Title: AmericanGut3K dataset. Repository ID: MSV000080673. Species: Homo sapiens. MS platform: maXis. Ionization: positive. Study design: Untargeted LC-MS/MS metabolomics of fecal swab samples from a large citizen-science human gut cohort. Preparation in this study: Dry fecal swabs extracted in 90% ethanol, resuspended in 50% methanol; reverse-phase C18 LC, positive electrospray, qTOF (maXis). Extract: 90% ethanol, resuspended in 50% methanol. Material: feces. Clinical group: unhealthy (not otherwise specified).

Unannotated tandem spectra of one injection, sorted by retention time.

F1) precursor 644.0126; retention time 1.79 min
644.014 (999), 640.995 (65), 602.022 (86), 598.475 (65), 562.018 (92), 555.484 (80), 549.528 (95), 530.845 (56), 462.970 (59), 455.961 (68), 394.954 (71), 358.223 (53), 345.247 (77), 250.937 (53)

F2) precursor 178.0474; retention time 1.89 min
178.049 (904), 173.031 (666), 156.032 (999), 155.971 (254), 153.978 (428), 150.053 (365), 136.037 (793), 135.068 (460), 132.002 (333)

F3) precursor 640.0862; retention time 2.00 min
463.039 (76), 447.023 (72), 446.035 (105), 445.031 (999), 444.025 (315), 443.029 (70), 427.021 (256), 401.038 (80), 385.019 (75), 383.029 (209), 218.041 (148), 196.057 (91), 178.046 (72), 134.058 (76)

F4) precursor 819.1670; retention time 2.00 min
625.115 (167), 624.112 (366), 448.074 (214), 447.070 (999), 430.064 (83), 429.058 (282), 403.081 (292), 386.076 (70), 385.070 (290), 367.063 (81), 270.026 (76), 226.037 (201), 208.026 (108), 190.018 (76)

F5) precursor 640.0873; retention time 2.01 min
463.035 (118), 447.055 (88), 446.033 (238), 445.032 (999), 444.022 (270), 443.045 (77), 428.029 (80), 427.024 (76), 383.030 (208), 224.002 (75), 218.042 (170), 209.987 (76), 205.987 (87), 178.050 (111)

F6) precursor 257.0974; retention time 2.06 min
257.098 (999), 253.060 (32), 243.919 (43), 239.147 (63), 239.101 (40), 235.052 (32), 228.091 (32), 218.038 (34), 197.098 (63), 195.061 (34), 178.048 (91), 159.084 (43), 150.053 (42), 95.086 (46)

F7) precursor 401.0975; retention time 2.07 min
401.092 (999), 383.083 (493), 377.179 (83), 376.998 (117), 366.079 (80), 365.173 (83), 365.078 (357), 357.079 (75), 347.060 (190), 321.815 (117), 277.061 (92), 251.119 (80), 115.958 (146), 83.084 (78)

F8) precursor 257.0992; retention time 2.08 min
257.100 (999), 238.929 (68), 235.028 (96), 198.008 (49), 197.095 (49), 196.095 (160), 191.107 (71), 175.999 (120), 140.067 (59), 122.059 (89), 106.045 (65), 84.958 (83)

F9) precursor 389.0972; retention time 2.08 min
389.097 (999), 371.089 (175), 353.084 (58), 327.065 (162), 310.052 (176), 309.050 (921), 292.044 (71), 291.040 (473), 264.044 (105), 263.044 (423), 236.053 (76), 235.052 (112), 234.044 (47), 207.055 (229)

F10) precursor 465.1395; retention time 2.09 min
465.135 (999), 463.029 (89), 439.850 (91), 438.023 (83), 380.138 (86), 331.980 (75), 311.828 (91), 303.053 (86), 271.151 (75), 243.110 (89), 240.092 (81), 222.016 (81), 195.058 (110), 169.096 (107)

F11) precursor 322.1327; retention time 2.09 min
322.137 (208), 320.141 (999), 303.125 (75), 303.048 (75), 293.095 (75), 276.107 (75), 272.150 (67), 270.952 (69), 219.120 (75), 207.090 (75), 193.070 (67), 178.059 (120), 160.055 (96), 130.980 (101)

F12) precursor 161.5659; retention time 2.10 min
148.058 (606), 145.008 (141), 139.978 (91), 139.051 (999), 139.006 (267), 135.049 (282), 134.072 (141), 126.042 (722), 122.039 (177), 119.001 (151), 117.037 (121), 113.036 (192), 100.992 (192)

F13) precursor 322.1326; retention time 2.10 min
322.132 (273), 320.138 (999), 319.138 (112), 304.140 (25), 302.023 (28), 282.900 (28), 262.796 (36), 262.135 (64), 251.080 (45), 207.045 (24), 198.121 (35), 162.090 (29), 158.993 (45), 121.100 (28)

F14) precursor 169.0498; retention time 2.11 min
169.051 (999), 163.021 (111), 152.028 (116), 149.070 (106), 148.056 (777), 147.041 (132), 139.051 (159), 135.046 (174), 126.041 (412), 126.022 (148), 116.961 (217), 114.947 (111), 108.957 (106)

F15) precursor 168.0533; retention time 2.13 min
168.053 (999), 163.024 (35), 150.988 (31), 149.019 (31), 148.056 (309), 148.013 (39), 143.995 (35), 139.053 (115), 121.971 (34), 119.002 (31), 117.036 (43), 116.961 (38), 113.037 (46), 97.967 (43)

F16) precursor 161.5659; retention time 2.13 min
149.051 (190), 148.057 (387), 145.017 (137), 139.051 (999), 135.047 (208), 126.043 (725), 124.989 (137)

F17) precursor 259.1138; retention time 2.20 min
259.112 (999), 253.063 (85), 235.045 (85), 234.953 (59), 230.254 (90), 207.055 (45), 189.039 (107), 167.000 (64), 165.002 (71), 75.025 (78)

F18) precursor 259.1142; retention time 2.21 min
259.112 (999), 242.101 (51), 241.104 (127), 240.102 (202), 235.048 (140), 234.987 (44), 212.101 (73), 212.084 (44), 204.986 (49), 200.032 (45), 194.098 (60), 182.101 (54), 174.066 (56), 131.059 (47)

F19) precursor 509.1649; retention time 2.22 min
509.162 (999), 507.161 (107), 485.095 (68), 469.543 (68), 415.194 (95), 376.128 (95), 349.181 (80), 340.104 (62), 309.912 (74), 309.018 (74), 279.056 (68), 269.124 (101), 212.053 (74), 185.016 (74)

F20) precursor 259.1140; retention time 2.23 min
259.114 (999), 241.101 (129), 240.100 (980), 235.022 (43), 223.057 (52), 212.106 (119), 185.115 (40), 184.117 (39), 170.093 (52), 168.077 (107), 167.073 (61), 130.998 (43), 122.106 (77), 86.091 (43)

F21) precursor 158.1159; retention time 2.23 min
158.117 (999), 138.017 (83), 128.945 (59), 125.000 (152), 117.957 (51), 106.991 (110), 102.947 (56), 97.063 (146), 86.092 (86), 76.926 (92)

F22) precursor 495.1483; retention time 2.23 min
495.150 (999), 493.168 (90), 448.954 (49), 445.534 (46), 415.197 (90), 380.046 (43), 375.196 (122), 362.792 (44), 347.173 (49), 299.087 (55), 285.057 (41), 264.144 (50), 256.067 (55), 224.102 (46)

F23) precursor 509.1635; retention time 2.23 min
509.166 (999), 470.049 (41), 393.213 (44), 348.169 (41), 327.131 (49), 299.036 (46), 286.921 (47), 283.121 (41), 273.898 (51), 239.100 (57), 225.005 (98), 177.108 (44), 143.085 (41), 107.046 (54)

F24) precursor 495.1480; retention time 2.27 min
495.148 (999), 493.161 (52), 487.782 (59), 415.237 (45), 376.199 (71), 375.206 (138), 338.082 (52), 337.079 (59), 256.898 (62), 237.068 (48), 221.149 (57), 194.023 (43), 168.004 (41), 167.111 (47)

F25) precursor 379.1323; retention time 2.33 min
379.134 (974), 377.140 (999), 321.139 (26), 321.111 (27), 319.137 (356), 293.075 (26), 277.092 (69), 233.069 (58), 221.068 (44), 181.038 (26), 177.040 (32), 159.034 (49), 145.015 (37), 115.958 (37)

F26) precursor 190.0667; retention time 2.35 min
190.067 (999), 181.054 (67), 177.922 (52), 167.984 (50), 161.064 (265), 160.981 (48), 160.064 (102), 139.052 (189), 121.073 (41), 117.036 (72), 114.022 (59), 98.011 (54), 90.950 (87)

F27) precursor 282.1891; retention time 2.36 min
282.187 (999), 267.073 (130), 265.160 (218), 239.079 (83), 225.094 (51), 223.088 (85), 195.052 (79), 177.111 (254), 170.055 (51), 167.149 (51), 165.059 (56), 133.084 (239), 89.057 (356), 84.083 (56)

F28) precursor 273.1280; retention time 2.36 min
273.127 (999), 257.093 (108), 256.113 (108), 255.112 (382), 255.055 (82), 227.117 (94), 196.033 (58), 189.041 (74), 188.923 (60), 171.097 (96), 169.969 (53), 142.051 (67), 109.103 (74), 99.987 (72)

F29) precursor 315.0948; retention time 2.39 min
315.096 (999), 298.090 (202), 297.085 (790), 297.038 (71), 280.080 (241), 279.075 (731), 268.085 (78), 254.060 (62), 251.069 (84), 235.086 (360), 223.085 (86), 222.083 (71), 208.063 (68), 181.081 (84)

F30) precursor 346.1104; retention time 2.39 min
346.113 (224), 327.095 (292), 284.076 (324), 283.072 (986), 269.174 (219), 266.061 (132), 265.057 (999), 239.080 (121), 238.071 (158), 237.064 (970), 221.069 (352), 209.068 (553), 191.059 (160), 177.110 (142)

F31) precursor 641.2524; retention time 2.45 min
373.229 (34), 372.230 (166), 371.227 (999), 327.199 (23), 283.174 (15), 273.026 (19), 272.032 (15), 271.030 (141), 221.140 (20), 177.112 (93), 157.014 (15), 156.011 (92), 133.085 (252), 89.058 (185)

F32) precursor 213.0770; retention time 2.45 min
213.076 (999), 205.016 (375), 191.066 (201), 182.061 (166), 178.999 (119), 162.988 (85), 159.048 (108), 150.968 (85), 147.038 (230), 146.940 (82), 146.039 (180), 144.033 (98), 138.026 (180), 137.034 (90)

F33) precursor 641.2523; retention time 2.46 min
373.233 (29), 372.231 (155), 371.227 (999), 327.203 (28), 273.025 (16), 272.032 (18), 271.031 (125), 265.161 (23), 221.137 (17), 177.111 (96), 156.010 (160), 134.087 (19), 133.084 (244), 89.059 (148)

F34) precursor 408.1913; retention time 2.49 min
408.191 (999), 350.186 (83), 349.182 (464)

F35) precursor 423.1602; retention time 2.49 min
423.159 (706), 421.168 (999), 363.162 (175), 353.172 (24), 321.120 (29), 320.109 (24), 296.144 (30), 285.177 (24), 242.238 (24), 222.055 (35), 211.995 (23), 210.074 (34), 207.050 (34), 189.044 (25)

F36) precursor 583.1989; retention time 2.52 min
583.199 (999), 533.120 (32), 483.265 (51), 482.260 (49), 481.268 (70), 464.266 (31), 463.254 (125), 428.038 (31), 415.187 (30), 401.186 (29), 315.051 (28), 289.140 (35), 284.182 (45), 196.121 (33)

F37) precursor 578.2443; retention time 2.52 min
576.339 (48), 575.226 (71), 503.235 (55), 497.233 (51), 495.242 (99), 482.267 (165), 482.193 (62), 481.263 (999), 463.249 (43), 359.247 (41), 347.212 (45), 299.078 (40), 256.141 (40), 133.082 (55)

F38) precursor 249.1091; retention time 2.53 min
249.110 (999), 239.097 (111), 237.926 (83), 237.094 (83), 229.024 (97), 216.131 (93), 204.107 (104), 201.937 (83), 198.832 (83), 188.009 (111), 167.082 (83), 149.948 (90), 137.962 (97), 107.135 (131)

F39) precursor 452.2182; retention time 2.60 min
452.217 (999), 394.215 (102), 393.209 (631)

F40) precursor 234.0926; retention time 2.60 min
234.095 (999), 221.068 (95), 207.054 (150), 205.093 (200), 183.076 (205), 163.027 (185), 161.067 (200), 161.001 (77), 159.047 (156), 152.055 (86), 148.061 (86), 147.041 (95), 146.040 (73), 139.052 (312)

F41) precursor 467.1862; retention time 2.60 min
467.188 (999), 465.190 (513), 420.108 (37), 407.188 (89), 292.056 (36), 277.096 (48), 251.079 (27), 233.071 (42), 218.799 (25), 217.061 (27), 189.027 (25), 145.022 (25), 83.047 (30), 81.033 (27)

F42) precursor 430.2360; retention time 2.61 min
430.233 (62), 416.254 (152), 415.253 (999), 371.231 (41), 327.207 (44), 235.119 (47), 221.137 (89), 177.110 (245), 175.097 (62), 147.063 (58), 133.085 (602), 103.038 (313), 89.058 (498), 87.042 (98)

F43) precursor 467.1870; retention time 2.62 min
467.190 (419), 465.193 (999), 433.175 (24), 409.190 (25), 408.189 (39), 407.193 (178), 393.207 (27), 384.087 (27), 349.184 (51), 321.010 (21), 307.125 (28), 267.110 (32), 221.048 (21), 192.007 (28)

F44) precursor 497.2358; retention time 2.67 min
497.237 (999), 495.241 (457), 493.238 (5), 450.330 (5), 407.199 (5), 393.204 (12), 249.979 (5), 207.059 (11), 140.139 (6)

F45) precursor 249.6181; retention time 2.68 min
233.069 (210), 227.103 (999), 225.059 (80), 218.097 (115), 208.057 (125), 207.053 (490), 205.089 (393), 189.042 (351), 183.076 (261), 181.040 (114), 174.068 (101), 163.026 (388), 161.063 (261), 145.016 (204)

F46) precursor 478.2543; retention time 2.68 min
476.306 (507), 461.285 (57), 460.283 (204), 459.279 (999), 415.251 (37), 309.191 (28), 265.162 (39), 249.117 (39), 221.137 (74), 177.111 (219), 134.088 (34), 133.085 (475), 89.058 (454), 87.043 (33)

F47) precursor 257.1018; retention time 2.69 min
257.101 (999), 249.043 (192), 248.029 (126), 235.087 (276), 207.014 (252), 205.011 (116), 204.072 (136), 182.058 (177), 160.046 (308), 147.038 (931), 146.035 (126), 139.033 (107), 138.034 (449), 89.058 (245)

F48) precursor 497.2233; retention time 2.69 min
495.241 (999), 438.237 (17), 437.236 (81)

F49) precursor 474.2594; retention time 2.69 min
460.283 (135), 459.279 (999), 415.254 (25), 371.226 (22), 327.199 (16), 309.188 (17), 265.164 (38), 221.137 (53), 177.111 (205), 134.089 (19), 133.085 (427), 103.038 (28), 89.059 (413), 87.043 (32)

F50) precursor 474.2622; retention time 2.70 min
460.284 (128), 459.280 (999), 415.252 (25), 371.227 (26), 309.188 (25), 265.163 (37), 221.136 (66), 177.111 (190), 175.096 (23), 133.085 (412), 131.069 (25), 103.037 (81), 89.058 (416), 87.043 (37)

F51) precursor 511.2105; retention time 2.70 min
511.215 (999), 509.215 (464), 451.230 (45), 431.153 (38), 409.167 (37), 394.130 (34), 381.120 (32), 326.914 (33), 293.069 (61), 233.070 (47), 221.069 (55), 207.055 (58), 194.057 (34), 189.037 (47)

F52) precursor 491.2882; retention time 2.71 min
491.289 (167), 475.264 (59), 474.261 (234), 473.259 (999), 437.235 (184), 235.116 (77), 221.136 (76), 191.092 (77), 177.110 (143), 147.064 (68), 133.084 (270), 103.037 (297), 89.058 (203), 87.043 (55)

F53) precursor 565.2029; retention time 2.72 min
565.202 (658), 381.225 (40), 327.059 (126), 311.049 (46), 310.052 (111), 309.051 (999), 292.043 (51), 291.038 (463), 285.017 (96), 264.045 (63), 263.047 (164), 235.055 (52), 207.056 (45), 133.085 (39)

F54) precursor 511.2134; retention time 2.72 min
511.216 (709), 509.221 (999), 482.512 (25), 467.062 (25), 452.217 (53), 451.210 (67), 445.114 (25), 444.866 (31), 387.945 (28), 251.082 (30), 233.068 (34), 213.131 (36), 196.097 (24), 189.048 (48)

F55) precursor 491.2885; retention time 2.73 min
491.287 (143), 474.265 (201), 473.258 (999), 437.237 (359), 429.233 (59), 235.116 (120), 221.135 (95), 191.089 (76), 177.112 (189), 147.065 (123), 133.085 (361), 103.037 (423), 89.058 (458), 87.042 (172)

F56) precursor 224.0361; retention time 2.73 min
224.036 (999), 206.034 (29), 200.027 (44), 189.000 (39), 186.086 (39), 180.064 (35), 179.975 (42), 178.121 (47), 165.054 (31), 165.021 (428), 164.017 (103), 159.969 (27), 123.006 (42), 84.078 (26)

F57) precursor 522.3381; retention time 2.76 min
522.339 (47), 520.332 (916), 505.311 (56), 504.310 (210), 503.306 (999), 459.281 (35), 309.189 (28), 265.163 (42), 221.137 (74), 177.111 (222), 134.088 (29), 133.085 (455), 89.058 (444), 87.043 (34)

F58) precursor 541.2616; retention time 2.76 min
541.262 (999), 539.529 (5), 539.268 (416), 495.243 (11), 465.398 (7), 448.087 (8), 377.001 (6), 349.188 (8), 293.135 (6), 257.088 (6), 255.079 (6), 251.094 (6), 202.108 (6), 87.991 (9)

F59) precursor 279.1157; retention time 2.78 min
279.115 (999), 249.039 (248), 235.086 (133), 205.014 (332), 204.069 (266), 182.056 (426), 178.998 (254), 160.046 (350), 148.037 (236), 147.037 (672), 146.042 (179), 138.032 (254), 120.081 (121), 89.058 (128)

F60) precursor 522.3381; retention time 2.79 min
522.337 (45), 520.333 (925), 505.313 (45), 504.309 (229), 503.306 (999), 459.280 (31), 415.254 (22), 309.191 (31), 265.163 (40), 221.137 (70), 177.111 (210), 133.085 (430), 89.058 (396), 87.043 (34)

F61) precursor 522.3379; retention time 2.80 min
522.339 (41), 520.332 (949), 505.311 (44), 504.309 (246), 503.306 (999), 353.215 (22), 309.190 (29), 265.164 (44), 221.137 (82), 177.111 (235), 134.088 (26), 133.085 (490), 89.058 (463), 87.042 (40)

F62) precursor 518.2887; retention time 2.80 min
504.309 (149), 503.306 (999), 459.278 (44), 309.190 (32), 265.164 (33), 235.114 (36), 221.137 (70), 177.111 (218), 147.063 (36), 133.084 (423), 131.069 (38), 103.037 (138), 89.058 (418), 87.042 (61)

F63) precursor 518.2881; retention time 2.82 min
504.308 (185), 503.305 (999), 459.278 (43), 309.192 (58), 265.161 (42), 235.116 (47), 221.135 (87), 191.094 (49), 177.111 (323), 147.066 (42), 133.085 (487), 103.037 (238), 89.059 (545), 87.043 (45)

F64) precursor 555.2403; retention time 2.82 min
555.244 (446), 553.245 (999), 540.190 (22), 496.240 (58), 495.245 (52), 460.239 (22), 410.067 (22), 407.189 (22), 331.194 (22), 249.121 (24), 231.082 (29), 228.092 (28), 225.037 (32), 140.041 (27)

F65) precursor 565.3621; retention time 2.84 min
565.361 (407), 549.337 (49), 548.335 (258), 547.332 (999), 309.190 (25), 265.163 (35), 221.138 (49), 178.113 (27), 177.111 (214), 134.087 (38), 133.085 (580), 131.069 (37), 89.058 (551), 87.043 (46)

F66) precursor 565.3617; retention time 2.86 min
565.362 (412), 549.336 (59), 548.334 (267), 547.332 (999), 293.143 (43), 265.164 (31), 221.137 (55), 178.114 (28), 177.111 (247), 134.089 (31), 133.085 (615), 90.062 (29), 89.058 (605), 87.042 (67)

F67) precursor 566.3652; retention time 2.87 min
566.366 (54), 564.359 (999), 549.337 (34), 548.335 (159), 547.332 (648), 309.189 (19), 265.163 (26), 221.137 (50), 177.111 (151), 134.088 (22), 133.085 (344), 131.070 (24), 89.058 (373), 87.043 (34)

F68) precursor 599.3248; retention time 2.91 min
599.325 (999), 597.274 (483), 596.388 (17), 587.248 (13), 540.273 (16), 539.277 (22), 481.255 (27), 479.214 (13), 472.264 (11), 368.357 (10), 329.206 (11), 285.953 (10), 257.009 (11), 233.060 (10)

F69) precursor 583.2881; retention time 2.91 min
583.294 (999), 581.351 (11), 581.302 (9), 580.340 (22), 580.265 (8), 527.282 (14), 526.289 (24), 525.288 (129), 521.191 (8), 481.264 (9), 474.241 (7), 393.216 (9), 291.149 (7), 177.113 (10)

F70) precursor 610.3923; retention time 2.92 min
610.391 (72), 608.385 (999), 593.364 (30), 592.362 (104), 591.359 (434), 353.216 (13), 309.189 (15), 221.139 (22), 177.111 (115), 134.088 (20), 133.085 (322), 90.062 (16), 89.058 (317), 87.043 (36)

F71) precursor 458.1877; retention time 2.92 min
458.193 (999), 322.104 (126), 321.105 (332), 318.108 (191), 317.109 (585), 305.083 (105), 304.076 (221), 300.103 (172), 299.102 (369), 286.069 (118), 281.087 (178), 168.064 (177), 138.091 (541), 133.082 (167)

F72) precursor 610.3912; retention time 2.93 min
610.391 (64), 608.385 (999), 593.364 (27), 592.363 (128), 591.359 (446), 309.191 (16), 265.164 (16), 221.137 (31), 177.111 (117), 134.087 (23), 133.085 (323), 131.069 (16), 89.059 (310), 87.043 (33)

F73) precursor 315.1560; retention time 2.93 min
315.156 (999), 293.142 (150), 277.096 (56), 271.132 (31), 251.078 (99), 233.068 (61), 218.101 (34), 207.054 (45), 196.084 (48), 189.043 (43), 183.077 (52), 166.088 (26), 163.027 (44), 161.065 (31)

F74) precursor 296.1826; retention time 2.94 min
221.134 (40), 199.122 (59), 178.116 (51), 177.112 (277), 155.098 (273), 146.090 (59), 134.090 (40), 133.084 (681), 124.079 (148), 111.073 (35), 102.067 (230), 89.058 (999), 87.043 (58), 80.053 (215)

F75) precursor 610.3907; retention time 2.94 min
610.390 (60), 608.385 (999), 593.364 (26), 592.362 (123), 591.359 (458), 265.164 (14), 221.137 (29), 177.110 (113), 134.088 (17), 133.085 (285), 131.070 (14), 90.062 (15), 89.058 (259), 87.043 (33)

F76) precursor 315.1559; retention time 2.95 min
315.156 (999), 293.145 (118), 277.096 (61), 271.130 (58), 251.079 (97), 240.112 (42), 233.069 (45), 207.052 (56), 196.086 (32), 163.028 (31), 145.015 (22), 144.074 (25), 133.084 (35), 89.060 (54)

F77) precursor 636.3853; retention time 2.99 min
636.386 (362), 441.269 (58), 397.243 (60), 353.219 (76), 309.189 (97), 265.163 (78), 221.136 (159), 177.111 (439), 175.093 (72), 134.089 (47), 133.084 (999), 131.068 (53), 89.058 (792), 87.041 (108)

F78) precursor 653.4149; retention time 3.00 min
653.415 (999), 637.390 (76), 636.388 (304), 635.386 (898), 309.190 (37), 265.163 (34), 221.137 (73), 177.111 (246), 175.095 (36), 134.088 (45), 133.085 (688), 131.070 (38), 89.058 (591), 87.043 (69)

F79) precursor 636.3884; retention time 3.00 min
636.390 (424), 591.355 (54), 441.267 (56), 353.215 (93), 309.189 (73), 265.164 (120), 221.137 (177), 177.111 (537), 175.096 (58), 134.087 (61), 133.084 (999), 131.069 (83), 89.058 (867), 87.042 (91)

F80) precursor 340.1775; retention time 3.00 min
340.178 (999), 338.174 (22), 337.679 (9), 337.171 (6), 330.191 (5), 329.695 (8), 188.100 (6), 177.111 (6), 166.088 (10), 144.078 (10), 133.082 (14), 120.047 (5), 89.058 (26), 87.043 (8)

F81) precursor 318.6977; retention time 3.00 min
221.139 (82), 199.126 (74), 178.112 (29), 177.111 (456), 155.098 (281), 146.092 (101), 133.085 (759), 124.079 (252), 107.068 (32), 102.066 (277), 90.061 (44), 89.058 (999), 87.043 (65), 80.053 (162)

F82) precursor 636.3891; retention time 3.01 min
636.388 (439), 591.353 (49), 353.215 (62), 309.190 (87), 265.164 (85), 221.138 (171), 177.111 (475), 175.096 (60), 134.087 (82), 133.085 (999), 131.069 (74), 90.063 (52), 89.058 (785), 87.042 (112)

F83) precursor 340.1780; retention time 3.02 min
340.178 (999), 338.172 (17), 337.668 (12), 329.688 (7), 279.113 (6), 221.153 (6), 191.003 (5), 188.102 (11), 177.114 (6), 166.091 (13), 144.077 (10), 133.081 (7), 89.057 (18)

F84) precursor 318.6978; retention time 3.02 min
221.136 (111), 199.123 (42), 177.111 (410), 155.098 (221), 146.092 (54), 142.090 (43), 133.084 (962), 124.080 (250), 111.070 (62), 107.069 (49), 102.066 (230), 89.058 (999), 87.043 (49), 80.054 (230)

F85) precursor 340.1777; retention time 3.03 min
340.178 (999), 338.171 (26), 337.677 (21), 311.880 (8), 306.107 (8), 273.000 (8), 271.174 (10), 271.123 (9), 265.008 (11), 221.135 (8), 188.103 (17), 166.089 (18), 144.081 (9), 89.060 (11)

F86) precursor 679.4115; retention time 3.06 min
679.412 (999), 485.295 (49), 397.248 (45), 353.214 (54), 309.191 (66), 265.166 (87), 221.138 (116), 177.110 (312), 175.095 (51), 134.087 (54), 133.084 (618), 131.069 (68), 89.058 (562), 87.043 (50)

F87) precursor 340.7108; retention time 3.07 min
221.138 (86), 199.124 (54), 177.111 (281), 168.107 (30), 164.105 (39), 155.098 (217), 146.093 (78), 134.087 (33), 133.084 (772), 124.079 (195), 102.066 (168), 89.058 (999), 87.043 (60), 80.053 (187)

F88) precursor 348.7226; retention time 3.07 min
340.210 (115), 243.151 (66), 221.135 (131), 199.123 (193), 188.102 (94), 177.110 (539), 166.089 (147), 155.098 (228), 144.077 (93), 133.085 (947), 124.079 (156), 102.066 (69), 89.058 (999), 87.043 (128)

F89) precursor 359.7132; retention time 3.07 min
351.201 (420), 340.709 (110), 337.167 (116), 254.142 (103), 232.130 (146), 221.135 (132), 218.096 (110), 210.116 (282), 188.101 (603), 177.110 (284), 166.089 (774), 144.076 (383), 133.085 (749), 89.058 (999)

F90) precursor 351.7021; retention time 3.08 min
283.176 (93), 232.131 (69), 221.137 (67), 210.113 (169), 188.103 (327), 177.110 (399), 175.095 (61), 167.089 (48), 166.089 (577), 144.075 (593), 134.086 (52), 133.084 (467), 90.061 (104), 89.058 (999)

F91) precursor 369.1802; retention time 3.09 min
369.183 (999), 367.168 (67), 305.162 (57), 257.104 (55), 249.038 (55), 204.068 (76), 169.062 (56), 160.043 (62), 147.037 (86), 143.869 (55), 133.084 (101), 131.070 (57), 103.038 (77), 89.059 (102)
